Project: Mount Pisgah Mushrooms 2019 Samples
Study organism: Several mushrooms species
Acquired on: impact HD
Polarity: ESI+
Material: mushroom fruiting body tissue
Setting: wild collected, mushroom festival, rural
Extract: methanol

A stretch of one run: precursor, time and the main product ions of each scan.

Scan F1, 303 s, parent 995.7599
strong (>30%): 557.456 498.376
medium (5-30%): 559.463 558.458 500.381 499.380 480.364 337.264 263.223 236.134 154.988
weak (<5%): 417.234 338.267 264.227

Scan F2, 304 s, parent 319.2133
strong (>30%): 265.166 179.123 123.055
medium (5-30%): 180.126 135.056 109.038
weak (<5%): 319.213 303.221 266.170 145.078 137.072 107.059 95.058 93.042

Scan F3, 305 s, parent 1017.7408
strong (>30%): 522.354 520.358
medium (5-30%): 523.357 521.361 433.287 417.291 184.054
weak (<5%): 1017.740 504.342 498.375 434.291 104.080

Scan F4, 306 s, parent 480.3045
strong (>30%): 339.278 144.079
medium (5-30%): 480.306 436.370 393.295 340.284 338.267 337.264 308.281 222.116 200.111 162.091 145.083 130.062

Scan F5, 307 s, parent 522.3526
strong (>30%): 433.287 184.054
medium (5-30%): 522.354 520.358 434.291 417.291 185.057 104.080
weak (<5%): 504.342 435.293 418.295 339.280 124.975 86.067

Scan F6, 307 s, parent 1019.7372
strong (>30%): 522.354 521.361 520.358
medium (5-30%): 523.357 498.376 434.291 433.287 417.292 184.054 104.080
weak (<5%): 1017.741 524.359 504.341

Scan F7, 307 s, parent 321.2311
strong (>30%): 179.123 123.055
medium (5-30%): 321.231 265.166 180.127 135.056 109.038
weak (<5%): 303.219 266.170 193.139 137.073 124.058 121.075 95.057

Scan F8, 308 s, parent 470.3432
strong (>30%): 470.343 208.100 162.091
medium (5-30%): 378.291 209.103 116.044 70.034
weak (<5%): 467.305 379.297 337.262 130.026 107.058 95.057 88.010

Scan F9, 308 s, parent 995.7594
strong (>30%): 520.359 499.378 498.375
medium (5-30%): 521.363 500.379 480.367 433.287
weak (<5%): 533.285 522.348 434.288 417.288 409.304 395.285 133.038

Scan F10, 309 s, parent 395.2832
strong (>30%): 133.037 88.010 87.026
medium (5-30%): 263.222 147.093 135.094 121.076 119.061 116.008 109.075 107.058 95.057 81.040 73.993

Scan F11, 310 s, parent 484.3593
strong (>30%): 484.359 222.117 176.108 130.062
medium (5-30%): 438.352 223.120 102.027 84.051
weak (<5%): 481.287 439.355 337.264 236.134 177.110 131.065

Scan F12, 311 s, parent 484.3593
strong (>30%): 484.359 222.117 176.108 130.062 84.051
medium (5-30%): 481.287 438.353 223.121 102.028
weak (<5%): 482.293 439.355 236.133 177.110 131.065

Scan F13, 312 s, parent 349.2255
strong (>30%): 349.225
weak (<5%): 337.194 333.235 308.246 265.132 235.113 209.098 149.073 107.058 105.043

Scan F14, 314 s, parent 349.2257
strong (>30%): 349.225
weak (<5%): 347.257 347.206 337.199 308.246 291.216 265.124 209.097 197.057 177.114 165.070 163.091 109.074 95.058

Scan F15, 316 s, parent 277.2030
strong (>30%): 149.110 147.095 133.077 131.061 121.076 119.059 109.075 107.058 105.043 95.057 93.041 91.024 81.040 79.024

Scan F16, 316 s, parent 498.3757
strong (>30%): 498.375 409.285 236.134
medium (5-30%): 496.357 481.368 480.365 410.290 393.291 237.136 144.079

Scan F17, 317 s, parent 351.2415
strong (>30%): 351.242 349.226
weak (<5%): 349.145 335.177 319.216 239.080 209.096 170.134 165.072 149.076 121.076 107.062 95.058 91.027

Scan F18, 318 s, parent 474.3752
strong (>30%): 474.373 236.133
medium (5-30%): 457.366 456.364 237.136 144.079
weak (<5%): 432.346 353.193 337.262 319.212 218.122 163.087 162.089 95.059

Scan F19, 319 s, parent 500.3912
strong (>30%): 500.391 236.133
medium (5-30%): 498.375 482.380 237.137
weak (<5%): 483.382 480.365 162.091 144.079

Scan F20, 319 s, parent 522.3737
strong (>30%): 435.302 433.287 184.054
medium (5-30%): 522.370 520.356 436.304 434.291 419.307 417.291 337.263 104.080
weak (<5%): 185.056 124.975 86.067

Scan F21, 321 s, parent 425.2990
strong (>30%): 425.299 409.302 407.286 391.292 381.307 265.144 237.147 227.126 199.092 185.113 157.079 145.078 132.077 86.066

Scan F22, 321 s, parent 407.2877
strong (>30%): 391.290 267.162 237.148 211.132 209.114 197.114 185.113 183.096 159.095 157.079 145.079 143.062 131.060 105.043

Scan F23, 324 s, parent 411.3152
strong (>30%): 130.025
medium (5-30%): 147.053 131.029 129.041 84.015
weak (<5%): 282.266 265.238 247.226 135.093 121.076 109.074 101.042 95.056 83.031

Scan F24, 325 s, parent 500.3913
strong (>30%): 500.391 236.134
medium (5-30%): 498.375 482.379 237.137 144.079
weak (<5%): 483.383 480.365

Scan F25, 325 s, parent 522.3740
strong (>30%): 436.306 435.302 433.286 184.054
medium (5-30%): 522.374 520.353 434.290 419.306 417.291 104.080
weak (<5%): 437.308 420.310 337.266 124.976

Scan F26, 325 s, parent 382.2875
strong (>30%): 148.037 130.025 120.040 102.027 74.029
medium (5-30%): 296.207 236.138 224.182 121.040 109.075 107.059 95.058 84.014 81.039

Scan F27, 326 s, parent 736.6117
strong (>30%): 736.611 474.375
medium (5-30%): 499.380 498.376 475.378 456.364 236.134
weak (<5%): 481.369 480.365 476.382 457.368 408.268 351.241 293.197

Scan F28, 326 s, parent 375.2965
strong (>30%): 375.295 251.163 250.156 249.148 235.132 223.132 209.115
medium (5-30%): 236.135 221.114 211.130 207.102 197.115 195.097 157.080

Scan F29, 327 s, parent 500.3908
strong (>30%): 500.390 498.376 236.134
medium (5-30%): 482.378 480.362 237.137 144.079
weak (<5%): 483.383 481.367

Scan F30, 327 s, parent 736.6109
strong (>30%): 736.611 474.375
medium (5-30%): 498.376 475.378 456.362 236.134
weak (<5%): 599.507 499.380 480.364 476.381 408.267 351.242 237.138 144.079

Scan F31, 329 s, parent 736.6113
strong (>30%): 736.611 474.374
medium (5-30%): 498.376 475.378 236.133
weak (<5%): 499.379 481.369 480.364 476.384 456.367 417.290 382.224 337.262 144.078

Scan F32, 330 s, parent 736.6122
strong (>30%): 736.611 474.375
medium (5-30%): 499.379 498.376 475.378 456.363 236.133
weak (<5%): 599.504 481.369 480.365 476.382 399.289 182.061 144.080

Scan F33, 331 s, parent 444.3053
strong (>30%): 182.061 165.034 136.052
medium (5-30%): 166.037 147.021 137.055 123.019 119.024 91.025
weak (<5%): 382.320 183.064 109.075 95.057 81.039

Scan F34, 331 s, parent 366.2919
strong (>30%): 86.031
medium (5-30%): 133.078 109.074 105.044 104.043 95.057 93.041 87.014 81.039
weak (<5%): 175.127 123.091 119.060 107.058 67.022

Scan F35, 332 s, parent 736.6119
strong (>30%): 736.612 474.375
medium (5-30%): 498.375 475.378 456.366 236.134
weak (<5%): 599.507 499.379 480.366 476.383 457.365 405.290 337.264 144.078

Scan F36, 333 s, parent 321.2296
strong (>30%): 321.228 179.122 123.056
medium (5-30%): 319.212 265.165 193.105 145.078 137.074 135.057 111.055 109.037 105.043 95.057
weak (<5%): 121.074

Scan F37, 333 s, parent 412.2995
strong (>30%): 148.039 130.026 84.015
medium (5-30%): 270.190 149.109 135.093 119.061 107.060 102.027 95.058
weak (<5%): 410.312 265.240 97.073 81.040

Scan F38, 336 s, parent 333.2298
strong (>30%): 333.228
medium (5-30%): 309.162 291.150 235.158 161.113 159.094 149.075 125.071 109.065 107.060 95.057 93.041 89.030 81.040

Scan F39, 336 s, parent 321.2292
strong (>30%): 321.230 179.122 123.055
medium (5-30%): 309.159 265.164 137.072 135.056 121.077 119.059 109.042 107.059 95.058 93.043 81.039

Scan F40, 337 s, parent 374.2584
strong (>30%): 374.257 326.238
medium (5-30%): 367.180 349.161 327.244 309.169 250.153 249.148 235.136 234.128 157.078
weak (<5%): 261.150 221.115 195.098

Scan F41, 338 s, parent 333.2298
strong (>30%): 333.230
weak (<5%): 331.147 317.171 309.160 220.119 203.040 173.113 151.030 149.074 135.058 123.055 109.078 95.056 81.041

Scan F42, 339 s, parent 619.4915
strong (>30%): 540.003 321.229
medium (5-30%): 558.016 477.984 475.991 455.982 413.969 393.965 322.233
weak (<5%): 541.003 415.966 333.231 331.940 323.235

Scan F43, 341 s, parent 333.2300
strong (>30%): 333.230
medium (5-30%): 331.213 331.147 279.185 179.122 135.057 133.077 123.055 107.061 95.057 83.058 81.040
weak (<5%): 137.072 131.058

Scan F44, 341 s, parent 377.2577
strong (>30%): 377.257 343.215
medium (5-30%): 375.294 375.240 358.234 357.230 337.194
weak (<5%): 348.248 344.216 331.147 236.143 157.079 148.988 130.976

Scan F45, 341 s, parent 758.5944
strong (>30%): 758.594 672.527 671.523
medium (5-30%): 685.560 684.556 673.530 575.503 184.054
weak (<5%): 699.518 576.507 415.278 393.293 391.278 337.266

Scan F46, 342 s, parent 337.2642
strong (>30%): 335.248 179.123 123.055
medium (5-30%): 303.220 279.183 180.126 137.072 135.058 109.038 95.058
weak (<5%): 124.060 121.075 119.060 81.039

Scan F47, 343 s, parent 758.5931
strong (>30%): 758.594 672.527 671.523
medium (5-30%): 685.555 684.555 673.530 576.505 575.502 333.230 184.054
weak (<5%): 500.391 415.277 393.290 391.275

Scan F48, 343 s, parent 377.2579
strong (>30%): 377.257
medium (5-30%): 375.295 357.230 338.197 337.196 251.163 250.156 249.148 235.132 223.132 208.107 207.099 195.098 157.080

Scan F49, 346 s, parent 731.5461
strong (>30%): 377.258
medium (5-30%): 474.375 378.261
weak (<5%): 498.375 379.264 374.250 236.134

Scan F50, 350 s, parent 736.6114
strong (>30%): 736.611 474.374
medium (5-30%): 498.375 475.378 236.134
weak (<5%): 499.379 481.368 480.365 476.381 457.365 456.365 237.138 162.092 144.079

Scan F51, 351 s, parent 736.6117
strong (>30%): 736.611 474.375
medium (5-30%): 498.376 480.363 475.379 456.363 236.133
weak (<5%): 599.500 499.379 481.369 476.383 457.367 237.137 144.078

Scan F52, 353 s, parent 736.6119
strong (>30%): 736.612 474.375
medium (5-30%): 498.375 475.379 236.134
weak (<5%): 499.380 481.366 480.364 476.383 457.369 456.364 398.258 237.135 144.079

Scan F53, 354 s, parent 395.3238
strong (>30%): 375.296 251.163 250.156 249.149 235.132 223.133 211.130 209.114 199.129 197.113 195.097 183.098 157.079 83.056

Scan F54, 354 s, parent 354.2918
strong (>30%): 135.092 121.076 95.058 90.026
medium (5-30%): 265.237 247.226 149.109 109.074 107.058 97.073 93.041 83.056 81.039 67.022

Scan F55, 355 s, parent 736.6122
strong (>30%): 736.612 474.375
medium (5-30%): 498.375 475.379 456.363 236.133
weak (<5%): 499.378 481.366 480.365 476.383 457.366 237.138 162.092 144.078

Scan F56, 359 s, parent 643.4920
strong (>30%): 333.231 321.231
medium (5-30%): 641.435 472.298 365.197 349.227 335.207 334.232 322.236 319.214 281.124 251.111 247.115 195.080

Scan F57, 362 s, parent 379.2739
strong (>30%): 379.274
medium (5-30%): 377.309 364.313 157.081 95.057
weak (<5%): 377.265 360.287 359.298 316.289 251.161 250.160 211.130 158.085 69.038

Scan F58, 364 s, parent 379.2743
strong (>30%): 377.306 364.314 337.193 296.248
medium (5-30%): 379.274 377.173 376.239 365.315 338.197 251.160 164.092 107.058 93.040 86.066

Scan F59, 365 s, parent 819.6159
strong (>30%): 464.318 463.312
medium (5-30%): 762.630 758.597 467.309 184.054
weak (<5%): 817.541 763.634 759.598 672.526 671.526 498.381 468.309 465.300

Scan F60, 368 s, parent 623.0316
strong (>30%): 623.033 540.003
medium (5-30%): 558.014 541.007 477.986 475.989 455.982 415.965 413.971 393.962 351.952 331.943
weak (<5%): 457.980 353.946
